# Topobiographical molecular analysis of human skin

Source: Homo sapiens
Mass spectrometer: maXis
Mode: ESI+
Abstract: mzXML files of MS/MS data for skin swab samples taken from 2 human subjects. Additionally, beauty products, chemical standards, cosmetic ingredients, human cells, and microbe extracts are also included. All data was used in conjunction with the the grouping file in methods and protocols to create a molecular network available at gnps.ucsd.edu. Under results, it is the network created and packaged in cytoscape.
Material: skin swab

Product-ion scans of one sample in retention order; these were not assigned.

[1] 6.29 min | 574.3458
<mass>149.0242 150.0281 189.1244 205.0866 221.1368 225.1908 227.1988 228.2019 229.2044 255.2379 279.1595 280.1585 294.7522 301.1415 347.1924 375.2469 567.9348 571.4277</mass>
<int>100 19 8 54 9 9 28 16 9 8 70 10 8 35 8 8 15 10</int>

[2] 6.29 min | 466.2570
<mass>142.1052 142.9787 143.0881 148.0170 170.1143 177.1135 183.1060 195.1178 227.1959 283.1720 344.1577 364.3251 365.2017 385.2935 386.2961 426.1416 451.3714 460.2125</mass>
<int>3 3 4 4 4 5 4 3 6 12 4 4 3 100 31 4 7 3</int>

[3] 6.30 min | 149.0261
<mass>105.0324 120.0830 121.0291 122.0326 132.0055 149.0237</mass>
<int>2 2 18 4 2 100</int>

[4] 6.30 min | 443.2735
<mass>107.0689 109.1023 115.0753 133.0877 177.1147 195.1210 196.1288 243.1681 257.2513 258.2451 273.1606 362.0814 363.1642 363.3104 364.3115 381.1611 400.1651 440.4065</mass>
<int>4 4 4 13 10 31 8 5 7 5 6 5 7 100 21 6 5 5</int>

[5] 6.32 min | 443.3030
<mass>133.0898 151.0974 177.1123 189.0013 195.1212 196.1289 219.1162 229.1972 257.1888 301.2730 302.2054 305.0427 363.3098 364.3100 381.1595 414.3307 414.7800 443.2973</mass>
<int>8 5 16 6 38 10 6 6 6 6 6 6 63 10 17 6 6 100</int>

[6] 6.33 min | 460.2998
<mass>133.0822 158.9312 164.0802 177.1140 184.1054 191.1035 195.1242 275.1786 331.1273 342.1946 363.3095 363.3764 364.3103 369.1612 380.3376 387.1673 398.1467 458.3590</mass>
<int>8 9 9 8 10 9 13 10 9 13 100 9 24 8 12 8 9 9</int>

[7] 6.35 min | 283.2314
<mass>135.1164 148.1234 149.1317 150.1363 153.1277 181.0939 231.1398 247.1902 265.2530 269.2514</mass>
<int>50 59 62 38 100 59 59 62 74 59</int>

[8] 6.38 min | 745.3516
<mass>91.0536 172.1273 178.0927 198.0168 203.1129 213.1249 298.1601 301.2076 357.1691 370.4102 379.2128 399.7035 407.2712 415.2542 428.2375 431.1223 739.9135 745.3423</mass>
<int>6 5 6 5 6 6 5 6 9 6 6 5 5 5 6 5 5 100</int>

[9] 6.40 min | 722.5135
<mass>105.0354 176.1307 177.0953 215.1439 225.0417 229.9415 255.2329 302.7000 339.1856 353.2100 365.1456 366.1512 377.1944 379.1490 416.1540 494.3022 588.7408 705.4792</mass>
<int>45 51 100 43 49 55 53 55 47 49 47 66 45 64 49 51 47 98</int>

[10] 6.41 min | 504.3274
<mass>104.0557 107.0871 111.0778 133.0890 163.0709 177.1113 239.1468 271.1488 289.2150 359.2002 363.3123 407.3355 408.3423 424.3625 425.3732 483.8121 485.3538 502.3644</mass>
<int>7 6 7 15 9 15 12 6 7 10 10 100 52 55 27 9 12 10</int>

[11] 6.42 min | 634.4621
<mass>121.0655 127.0506 165.0904 175.1059 222.0189 255.1619 291.2275 292.2298 317.2394 333.8356 335.2518 370.3453 397.2668 492.2920 516.2438 617.4246 618.4377 634.4543</mass>
<int>9 9 12 9 8 9 21 16 9 11 12 9 10 12 9 33 15 100</int>

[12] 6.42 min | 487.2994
<mass>115.9671 124.9890 133.0847 158.9564 177.0931 177.1158 195.1248 225.1134 239.1481 240.1521 254.9610 257.2471 276.2584 302.2798 407.3355 408.3412 409.3486 485.3438</mass>
<int>7 9 26 6 6 15 7 5 44 9 5 7 8 9 100 47 10 9</int>

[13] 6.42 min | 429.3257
<mass>114.1050 116.0650 127.0125 155.0875 177.1190 188.1061 205.1952 240.2351 279.1075 286.1430 324.3250 325.3288 333.2909 404.2517 408.2027 427.2672 427.3214 429.3196</mass>
<int>4 4 4 4 4 5 4 5 4 4 14 8 5 5 5 4 5 100</int>

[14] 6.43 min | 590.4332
<mass>105.0714 121.0647 131.0709 133.0874 167.9228 177.1123 184.9457 236.1116 248.1543 291.2246 301.1873 327.1927 335.2578 447.2555 512.4346 573.3988 574.4075 590.4249</mass>
<int>7 7 6 6 6 15 7 8 7 10 7 12 7 7 8 31 32 100</int>

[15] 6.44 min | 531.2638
<mass>124.0833 133.0861 142.9389 144.9350 199.1293 208.1450 221.1384 291.2279 345.2361 403.2332 407.2806 427.3038 451.2978 451.3665 452.3927 529.2438 529.3583 531.2585</mass>
<int>6 7 8 6 7 6 8 7 6 6 8 7 7 6 17 7 6 100</int>

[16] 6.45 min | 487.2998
<mass>117.9372 133.0878 177.1152 205.0103 221.1378 233.9385 236.9448 239.1471 257.2459 291.2337 301.2723 359.2073 407.3368 408.3455 409.3528 425.2000 485.2898 485.3478</mass>
<int>9 13 9 8 12 8 9 19 17 16 11 10 100 14 10 13 15 9</int>

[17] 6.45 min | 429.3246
<mass>95.0870 131.9944 133.0884 133.1045 134.0834 136.9230 146.9959 189.1247 236.0750 275.2319 286.1298 313.2262 323.0594 324.3371 325.3109 372.1729 385.3394 403.1775</mass>
<int>56 49 83 54 54 46 61 68 63 51 59 54 51 100 46 54 46 46</int>

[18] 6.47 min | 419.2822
<mass>105.0339 121.1028 133.0853 135.1144 163.0761 164.0792 177.1171 177.1615 185.1242 188.1117 239.1580 269.1931 296.0272 297.2188 299.3545 327.2070 403.2933 419.2774</mass>
<int>5 4 3 3 11 5 4 4 4 3 4 3 4 3 3 3 4 100</int>

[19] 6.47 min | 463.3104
<mass>117.0891 133.0874 144.0818 153.0025 177.1136 193.0298 193.1901 219.1667 250.1879 273.1907 333.1061 342.0959 367.1425 375.0742 443.1619 443.2191 444.3206 463.3034</mass>
<int>7 7 7 6 9 7 6 6 7 7 6 7 6 6 6 6 7 100</int>

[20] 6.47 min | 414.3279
<mass>105.0346 113.9735 119.0506 121.0659 135.1190 165.0920 170.0005 177.1144 191.1753 218.1230 227.2365 271.1537 272.1536 324.1430 328.1211 329.2529 371.1572 397.2912</mass>
<int>9 8 8 9 9 25 8 25 9 9 8 100 15 8 11 9 11 17</int>

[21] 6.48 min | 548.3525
<mass>117.0654 133.0850 213.2240 221.1393 257.2456 283.1815 301.2702 309.1939 345.3026 403.2337 451.3621 452.3657 468.3908 469.3922 470.3961 473.3419 529.3765 546.3990</mass>
<int>8 10 6 11 11 9 7 6 6 5 100 35 97 31 6 14 8 6</int>

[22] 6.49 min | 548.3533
<mass>124.9921 177.1108 221.1426 257.2425 283.1764 335.2649 335.7528 451.3630 452.3657 453.3722 468.3898 469.3919 470.3914 473.3404 529.3622 542.8802 546.3557 546.3981</mass>
<int>7 12 7 6 12 5 8 97 30 9 100 28 8 8 9 8 9 6</int>

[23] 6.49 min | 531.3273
<mass>133.0875 177.1112 213.2248 221.1374 254.1396 257.2463 283.1761 301.2723 369.2253 428.2651 436.7816 439.2595 451.3650 452.3728 453.3732 471.3053 520.8702 523.3500</mass>
<int>16 21 11 14 12 20 22 9 9 9 11 10 100 26 9 17 15 10</int>

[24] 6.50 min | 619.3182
<mass>131.0102 142.9392 235.2065 239.0901 243.1235 265.1053 275.1971 287.1451 320.2209 346.2524 427.2954 473.3447 499.3570 500.3657 515.3558 539.3516 617.4320 619.3106</mass>
<int>2 3 1 4 1 1 1 3 2 1 1 1 15 8 3 2 2 100</int>

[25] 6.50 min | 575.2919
<mass>107.0921 133.0857 142.9380 177.1124 193.0861 213.2178 239.0891 301.2730 363.2496 455.3346 472.2887 494.3113 495.3183 495.3885 496.3957 572.4686 573.3929 575.2845</mass>
<int>5 6 5 5 5 5 4 5 4 4 4 5 7 22 8 6 6 100</int>

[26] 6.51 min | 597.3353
<mass>105.0342 149.0599 150.0639 163.0764 164.0809 193.0856 341.1015 399.1425 495.3822 517.3714 518.3735 519.3749 595.3785</mass>
<int>5 4 2 11 3 4 4 2 2 100 38 4 3</int>

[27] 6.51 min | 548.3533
<mass>133.0860 177.1110 221.1390 244.8143 257.2527 302.1815 337.1035 451.3620 452.3671 468.3900 469.3911 470.3929 473.3449 492.7787 507.2802 513.3545 529.3637 545.3436</mass>
<int>14 12 12 12 17 9 9 100 23 80 31 12 14 10 9 11 10 12</int>

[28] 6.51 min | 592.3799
<mass>105.0341 121.0633 149.0617 163.0759 193.0883 327.2075 341.1048 369.1364 495.3884 496.3930 497.3988 512.4162 513.4191 514.4230 517.3726 573.4061 574.4105 590.4364</mass>
<int>7 4 6 7 6 8 6 5 38 14 4 100 26 7 12 4 4 6</int>

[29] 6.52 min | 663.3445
<mass>142.9370 193.0480 239.0873 265.1043 287.1504 309.1257 499.3558 543.3862 544.3910 545.3947 559.3795 561.3995 562.4009 563.4089 564.4091 583.3787 661.4480 663.3356</mass>
<int>2 1 4 3 2 2 1 20 7 2 1 2 4 4 1 1 2 100</int>

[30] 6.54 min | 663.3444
<mass>133.0851 239.0882 243.1222 265.1034 309.1293 365.1328 482.3834 495.3367 543.3856 544.3901 546.3859 561.3970 562.3979 563.4046 583.4386 584.4468 660.5142 663.3369</mass>
<int>3 4 2 2 4 4 2 2 18 4 2 3 6 6 4 2 2 100</int>
